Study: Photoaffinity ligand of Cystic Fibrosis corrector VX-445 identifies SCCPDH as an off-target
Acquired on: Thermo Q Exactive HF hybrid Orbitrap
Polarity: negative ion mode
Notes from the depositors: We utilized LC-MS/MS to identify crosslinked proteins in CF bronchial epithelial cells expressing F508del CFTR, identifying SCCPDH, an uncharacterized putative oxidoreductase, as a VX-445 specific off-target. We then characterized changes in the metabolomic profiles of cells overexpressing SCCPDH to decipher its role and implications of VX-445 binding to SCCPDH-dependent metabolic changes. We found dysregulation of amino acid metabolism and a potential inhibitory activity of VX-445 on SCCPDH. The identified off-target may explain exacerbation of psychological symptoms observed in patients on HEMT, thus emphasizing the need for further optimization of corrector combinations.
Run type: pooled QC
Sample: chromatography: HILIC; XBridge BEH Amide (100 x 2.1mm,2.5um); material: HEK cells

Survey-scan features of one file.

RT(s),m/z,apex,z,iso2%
311,171.946,4.7e4,-,-
311,99.926,3.2e4,-,-
312,115.920,4.0e4,-,-
312,116.928,2.0e5,-,-
312,144.923,3.9e4,-,-
312,146.965,3.5e4,-,-
313,242.052,3.8e4,-,-
313,215.033,2.0e5,1,33
313,197.066,8.0e4,-,-
313,198.074,7.5e4,-,-
313,282.085,1.3e5,1,-
313,187.037,7.6e4,-,-
313,276.018,5.4e4,-,-
313,363.107,3.9e4,-,-
314,100.933,1.2e5,-,-
315,92.996,7.4e4,-,-
315,107.025,4.2e4,-,-
315,231.023,7.7e4,-,-
315,116.035,8.2e4,-,-
315,326.110,1.3e5,1,-
315,315.081,5.6e4,-,-
315,74.025,4.4e4,-,-
315,367.136,3.6e4,-,-
315,98.025,6.7e4,-,-
316,214.033,1.3e5,-,-
316,269.088,5.0e4,-,-
316,179.056,1.5e5,1,-
316,151.061,1.3e5,1,-
316,331.055,3.6e4,-,-
316,310.151,3.3e4,-,-
317,225.061,3.8e4,-,-
317,230.007,1.3e5,1,8
317,397.930,4.4e4,-,-
317,266.088,3.0e4,-,-
317,481.892,4.8e4,-,-
317,214.048,4.5e4,-,-
317,565.853,4.3e4,-,-
318,649.815,3.0e4,-,-
319,112.985,1.9e5,-,-
319,129.962,1.4e5,-,-
320,128.953,5.5e4,-,-
320,877.626,2.9e4,-,-
321,128.953,9.5e4,-,-
321,112.985,1.8e5,-,-
322,128.953,1.4e5,-,-
322,1013.554,6.3e4,-,-
322,886.115,5.8e4,-,-
322,929.095,4.5e4,2,-
322,718.192,3.7e4,1,-
322,761.172,3.0e4,-,-
323,130.963,2.0e5,-,-
323,381.847,1.6e5,-,-
323,971.574,9.2e4,1,-
323,467.807,6.3e4,-,-
323,300.878,5.5e4,-,-
323,383.845,5.3e4,-,-
323,129.321,3.9e4,-,-
323,844.134,7.7e4,-,-
323,887.114,5.6e4,-,-
323,1012.057,4.0e4,1,-
323,717.193,3.0e4,-,-
323,758.672,1.5e5,-,-
323,552.764,1.3e5,-,-
323,1012.555,1.2e5,-,-
323,801.154,6.8e4,-,-
323,760.172,5.3e4,-,-
323,675.709,5.0e4,-,-
323,1014.553,3.3e4,-,-
324,927.594,2.2e5,1,33
324,759.671,2.0e5,1,29
324,842.633,1.9e5,-,-
324,926.595,1.5e5,-,-
324,804.650,1.3e5,-,-
324,636.726,1.1e5,-,-
324,888.611,1.1e5,1,19
324,384.839,9.8e4,-,-
324,720.688,9.3e4,1,-
324,802.153,8.1e4,1,-
324,468.801,1.2e5,-,-
324,803.652,1.1e5,-,-
324,1010.556,8.6e4,-,-
324,674.710,5.5e4,-,-
324,971.075,5.5e4,-,-
324,927.096,4.6e4,-,-
324,759.173,3.7e4,-,-
325,843.135,5.7e4,-,-
325,928.096,5.6e4,-,-
325,845.133,4.9e4,-,-
325,128.598,4.1e4,-,-
325,968.576,2.1e5,1,-
325,1011.556,1.2e5,-,-
325,930.592,3.2e4,-,-
325,885.116,4.0e4,-,-
325,970.077,5.1e4,-,-
326,128.986,4.2e4,-,-
326,969.077,3.5e4,-,-
328,793.665,3.3e4,1,-
328,130.963,4.2e4,-,-
329,232.005,1.1e5,-,-
329,700.717,3.3e4,-,-
330,616.755,4.5e4,-,-
330,532.793,6.2e4,-,-
330,784.679,3.1e4,-,-
330,289.102,1.1e5,-,-
331,333.092,4.9e4,1,-
331,448.831,6.0e4,-,-
331,280.908,6.0e4,-,-
331,152.986,4.5e4,-,-
331,364.870,7.7e4,-,-
333,196.947,3.1e4,-,-
333,235.926,1.1e5,-,-
333,192.928,3.1e4,-,-
333,167.020,8.8e4,1,-
334,225.061,7.1e4,1,-
334,269.088,9.3e4,1,-
334,119.034,3.4e4,-,-
334,208.072,2.9e4,-,-
334,128.035,7.0e4,-,-
334,171.946,3.2e4,-,-
335,132.029,1.7e5,-,-
335,299.121,3.2e4,-,-
336,187.072,1.8e5,1,-
336,160.024,9.8e4,-,-
336,203.067,8.4e4,-,-
336,555.484,7.5e4,1,-
336,187.108,6.6e4,-,-
336,105.019,5.7e4,-,-
336,259.130,4.3e4,-,-
336,133.014,3.1e4,-,-
336,175.035,1.7e5,1,6
336,173.009,8.9e4,-,-
336,275.089,7.7e4,-,-
336,173.056,7.3e4,-,-
336,473.245,6.9e4,1,-
336,243.062,6.0e4,-,-
336,198.991,3.4e4,-,-
336,129.019,3.1e4,-,-
336,660.387,3.0e4,-,-
337,206.103,1.5e5,1,-
337,185.006,1.2e5,-,-
337,385.322,8.7e4,-,-
337,220.988,6.7e4,-,-
337,217.013,6.5e4,-,-
337,146.082,6.4e4,-,-
337,197.149,4.9e4,-,-
337,214.153,3.1e4,-,-
337,88.040,3.0e4,-,-
337,285.073,2.1e5,1,-
337,490.224,1.5e5,1,-
337,116.928,1.4e5,-,-
337,94.981,4.6e4,-,-
337,302.100,2.0e5,1,-
337,154.965,8.7e4,-,-
337,378.098,6.9e4,1,-
337,138.970,6.8e4,-,-
337,147.029,6.3e4,-,-
337,101.024,5.0e4,-,-
337,167.016,4.1e4,-,-
337,96.960,4.0e4,-,-
337,289.068,3.9e4,-,-
337,325.065,3.7e4,-,-
337,372.974,3.4e4,-,-
337,152.996,3.0e4,-,-
338,235.004,6.8e4,-,-
338,191.019,3.9e4,-,-
338,92.996,1.0e5,-,-
338,304.079,6.3e4,-,-
338,341.004,4.4e4,-,-
338,283.147,3.2e4,-,-
338,358.995,3.0e4,-,-
338,317.007,3.6e4,-,-
338,130.992,3.0e4,-,-
339,231.932,1.2e5,-,-
339,240.051,6.8e4,-,-
339,391.002,3.4e4,-,-
339,355.020,3.3e4,-,-
339,339.008,3.1e4,-,-
339,144.991,4.3e4,-,-
339,110.024,3.9e4,-,-
339,358.018,3.8e4,-,-
339,187.941,3.5e4,-,-
339,273.017,3.1e4,-,-
339,116.928,2.2e5,-,-
339,188.981,1.9e5,-,-
339,176.997,3.5e4,-,-
339,153.000,3.2e4,-,-
339,342.044,9.6e4,-,-
339,144.923,7.9e4,-,-
339,96.970,6.2e4,-,-
339,118.917,4.7e4,-,-
339,241.010,4.0e4,-,-
339,256.059,3.9e4,-,-
339,99.926,4.2e4,-,-
339,101.933,3.3e4,-,-
340,117.928,3.0e4,-,-
341,323.014,3.7e4,-,-
341,373.011,3.8e4,-,-
341,170.987,3.7e4,-,-
342,146.923,3.0e4,-,-
342,136.862,3.7e4,-,-
